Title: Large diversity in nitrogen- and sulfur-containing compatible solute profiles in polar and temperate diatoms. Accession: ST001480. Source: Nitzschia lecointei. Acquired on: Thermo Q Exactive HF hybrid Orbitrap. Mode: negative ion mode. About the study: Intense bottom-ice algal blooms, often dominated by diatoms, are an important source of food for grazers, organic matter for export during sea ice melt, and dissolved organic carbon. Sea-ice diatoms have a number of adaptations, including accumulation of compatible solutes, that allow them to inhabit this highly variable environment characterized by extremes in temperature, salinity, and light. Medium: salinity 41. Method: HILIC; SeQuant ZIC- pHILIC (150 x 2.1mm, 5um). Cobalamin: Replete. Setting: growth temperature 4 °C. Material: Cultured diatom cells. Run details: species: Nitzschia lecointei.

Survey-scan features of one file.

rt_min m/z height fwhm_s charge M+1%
0.08 100.003 7.4e5 3 - -
0.08 164.082 6.5e5 5 - -
0.08 84.008 6.2e5 4 - -
0.08 154.061 6.1e5 5 - -
0.08 100.039 5.7e5 3 - -
0.08 112.003 5.5e5 3 - -
0.08 141.019 5.2e5 4 - -
0.08 121.028 4.3e5 4 - -
0.08 115.920 4.0e5 3 - -
0.08 118.917 2.4e5 4 - -
0.08 73.016 2.3e5 6 - -
0.08 228.070 2.3e5 4 - -
0.08 112.014 2.2e5 4 - -
0.10 88.003 7.2e5 8 - -
0.10 158.008 7.2e5 100 - -
0.10 118.926 6.9e5 3 - -
0.10 94.992 6.4e5 5 - -
0.10 87.044 5.4e5 15 - -
0.10 99.008 4.9e5 4 - -
0.10 98.955 4.3e5 3 - -
0.10 111.008 4.3e5 3 - -
0.10 87.019 4.0e5 4 - -
0.10 123.008 3.1e5 5 - -
0.10 125.023 2.8e5 5 - -
0.10 138.019 2.7e5 4 - -
0.10 146.024 2.6e5 4 - -
0.10 113.023 2.1e5 5 - -
0.10 95.013 1.7e5 5 - -
0.10 139.003 1.6e5 5 - -
0.10 139.998 1.3e5 6 - -
0.10 172.007 1.2e5 5 - -
0.10 137.024 9.9e4 5 - -
0.10 140.993 7.9e4 6 - -
0.10 99.044 7.6e4 5 - -
0.15 171.012 3.7e5 62 - -
0.15 209.949 2.1e5 4 - -
0.16 227.533 1.8e5 9 - -
0.16 283.638 1.4e5 45 - -
0.16 61.008 1.2e5 5 - -
0.16 277.145 1.2e5 13 - -
0.16 297.154 7.7e4 6 - -
0.18 60.957 2.8e5 12 - -
0.18 283.630 1.2e5 27 - -
0.18 233.155 9.3e4 11 - -
0.20 128.034 3.1e5 16 - -
0.20 101.060 2.5e5 15 - -
0.20 227.202 1.6e5 10 - -
0.20 185.010 8.5e4 10 - -
0.21 116.933 4.0e5 26 - -
0.21 89.023 2.3e5 23 - -
0.23 133.051 7.3e5 7 - -
0.23 136.051 6.8e5 9 - -
0.23 130.040 6.1e5 10 - -
0.23 186.078 5.7e5 9 - -
0.23 171.067 5.6e5 8 - -
0.23 159.067 5.4e5 6 - -
0.23 215.074 5.2e5 23 - -
0.23 131.035 4.4e5 8 - -
0.23 138.066 4.2e5 6 - -
0.23 65.997 4.1e5 8 - -
0.23 162.078 3.8e5 6 - -
0.23 214.081 3.4e5 31 - -
0.23 92.049 3.2e5 18 - -
0.23 144.056 3.0e5 7 - -
0.24 60.974 1.6e5 30 - -
0.24 195.905 1.5e5 13 - -
0.26 205.160 5.9e5 454 - -
0.26 100.985 1.5e5 19 - -
0.27 60.978 2.7e5 10 - -
0.29 239.140 1.2e5 10 - -
0.32 227.527 1.8e5 10 - -
0.34 61.005 2.4e5 12 - -
0.34 168.049 1.4e5 10 - -
0.34 64.000 1.4e5 6 - -
0.35 60.957 3.1e5 27 - -
0.35 91.021 2.5e5 19 - -
0.37 60.869 5.0e5 22 - -
0.37 227.202 1.5e5 41 - -
0.37 272.884 1.3e5 24 - -
0.42 227.521 1.8e5 12 - -
0.42 88.987 1.2e5 9 - -
0.43 60.967 7.1e5 5 - -
0.43 130.040 3.7e5 3 - -
0.43 145.051 2.9e5 5 - -
0.43 138.066 1.1e5 8 - -
0.43 122.967 7.7e4 10 - -
0.48 138.910 1.5e5 41 - -
0.50 61.027 2.9e5 30 - -
0.51 194.905 6.0e5 67 - -
0.51 169.098 9.0e4 8 - -
0.53 146.024 1.1e5 17 - -
0.54 148.051 1.4e5 10 - -
0.54 195.905 1.3e5 34 - -
0.56 60.979 2.4e5 30 - -
0.61 227.517 1.9e5 9 - -
0.62 227.513 1.8e5 21 - -
0.62 201.906 1.3e5 8 - -
0.62 206.163 1.2e5 12 - -
0.64 60.869 5.1e5 10 - -
0.64 84.008 1.8e5 27 - -
